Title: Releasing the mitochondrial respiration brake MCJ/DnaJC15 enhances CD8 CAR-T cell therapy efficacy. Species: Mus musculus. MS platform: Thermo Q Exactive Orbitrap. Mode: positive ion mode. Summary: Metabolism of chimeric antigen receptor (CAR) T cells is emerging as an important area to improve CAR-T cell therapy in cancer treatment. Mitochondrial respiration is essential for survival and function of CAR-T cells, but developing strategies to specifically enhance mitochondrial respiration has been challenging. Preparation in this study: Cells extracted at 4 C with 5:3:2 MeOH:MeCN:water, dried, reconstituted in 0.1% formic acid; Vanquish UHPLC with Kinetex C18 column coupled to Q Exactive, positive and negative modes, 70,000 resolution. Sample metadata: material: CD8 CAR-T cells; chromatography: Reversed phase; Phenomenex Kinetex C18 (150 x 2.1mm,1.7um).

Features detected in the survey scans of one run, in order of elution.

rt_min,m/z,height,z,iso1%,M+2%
2.11,272.258,2.6e5,-,-,-
2.11,348.326,1.6e5,-,-,-
2.11,109.065,1.3e5,-,-,-
2.11,367.336,1.3e5,-,-,-
2.11,795.573,1.0e5,-,-,-
2.11,343.173,9.9e4,-,-,-
2.11,794.606,9.7e4,-,-,-
2.11,277.216,8.1e4,-,-,-
2.11,348.274,6.8e4,-,-,-
2.11,329.316,5.0e4,-,-,-
2.11,285.167,4.5e4,-,-,-
2.11,728.450,4.4e4,-,-,-
2.11,207.138,3.9e4,-,-,-
2.11,83.060,7.3e5,-,-,-
2.11,113.071,6.0e5,-,-,-
2.11,313.237,4.6e5,1,24,-
2.11,338.217,3.2e5,1,15,-
2.11,251.125,2.8e5,1,13,-
2.11,833.590,2.7e5,-,-,-
2.11,229.143,2.3e5,-,-,-
2.11,743.579,2.2e5,-,-,-
2.11,277.180,1.4e5,-,-,-
2.11,426.306,6.8e4,-,-,-
2.11,385.333,5.4e4,-,-,-
2.11,782.483,5.1e4,-,-,-
2.11,728.560,1.5e5,-,-,-
2.11,84.081,1.2e5,-,-,-
2.11,840.575,1.0e5,-,-,-
2.11,341.196,7.3e4,-,-,-
2.11,139.112,5.8e4,-,-,-
2.11,215.164,4.8e4,-,-,-
2.11,84.621,3.9e4,-,-,-
2.11,819.594,3.9e4,-,-,-
2.12,151.075,1.9e5,-,-,-
2.12,262.144,5.4e4,-,-,-
2.12,811.035,5.4e4,-,-,-
2.12,346.310,2.7e5,1,24,-
2.12,744.591,2.4e5,-,-,-
2.12,344.289,1.3e5,-,-,-
2.12,834.590,1.2e5,-,-,-
2.12,192.138,1.1e5,-,-,-
2.12,812.615,1.1e5,-,-,-
2.12,99.014,8.0e4,-,-,-
2.12,237.185,7.2e4,-,-,-
2.12,293.211,5.7e4,-,-,-
2.12,237.149,5.0e4,-,-,-
2.12,213.185,4.5e4,-,-,-
2.12,703.545,4.3e4,-,-,-
2.12,397.259,4.2e4,-,-,-
2.12,185.154,4.0e4,-,-,-
2.13,353.157,1.5e5,-,-,-
2.13,199.180,1.0e5,-,-,-
2.13,374.342,7.5e4,-,-,-
2.13,366.306,5.9e4,-,-,-
2.13,87.064,8.1e5,-,-,-
2.13,348.202,4.5e5,-,-,-
2.13,300.290,3.7e5,1,20,-
2.13,282.279,2.1e5,-,-,-
2.13,89.843,1.1e5,-,-,-
2.13,225.149,9.9e4,-,-,-
2.13,674.440,8.1e4,-,-,-
2.13,795.610,5.3e4,-,-,-
2.13,253.216,5.1e4,-,-,-
2.13,681.495,4.7e4,-,-,-
2.13,740.523,4.6e4,-,-,-
2.13,85.507,4.4e4,-,-,-
2.13,797.527,4.1e4,-,-,-
2.14,304.175,1.2e6,1,14,-
2.14,270.316,9.5e5,1,19,-
2.14,309.131,5.7e5,1,13,-
2.14,294.228,3.0e5,-,-,-
2.14,171.138,2.8e5,-,-,-
2.14,251.000,2.8e5,-,-,-
2.14,277.201,2.7e5,-,-,-
2.14,113.060,2.6e5,-,-,-
2.14,332.207,1.9e5,-,-,-
2.14,311.185,1.8e5,-,-,-
2.14,252.997,1.7e5,-,-,-
2.14,287.149,1.6e5,-,-,-
2.14,225.196,1.0e5,-,-,-
2.14,782.631,8.8e4,-,-,-
2.14,340.357,8.4e4,-,-,-
2.14,382.244,6.7e4,-,-,-
2.14,676.455,5.4e4,-,-,-
2.14,440.358,5.3e4,-,-,-
2.14,765.562,4.6e4,-,-,-
2.14,856.570,3.9e4,-,-,-
2.14,331.002,8.1e5,1,10,11
2.14,299.183,2.7e5,-,-,-
2.14,113.071,2.6e5,-,-,-
2.14,558.421,6.8e4,-,-,-
2.14,174.992,6.2e4,-,-,-
2.14,283.190,5.3e4,-,-,-
2.14,136.062,4.7e4,-,-,-
2.14,727.547,4.7e4,-,-,-
2.15,269.175,7.3e4,-,-,-
2.15,384.325,7.2e4,-,-,-
2.15,241.180,6.0e4,-,-,-
2.15,239.106,4.6e4,-,-,-
2.15,200.972,4.6e4,-,-,-
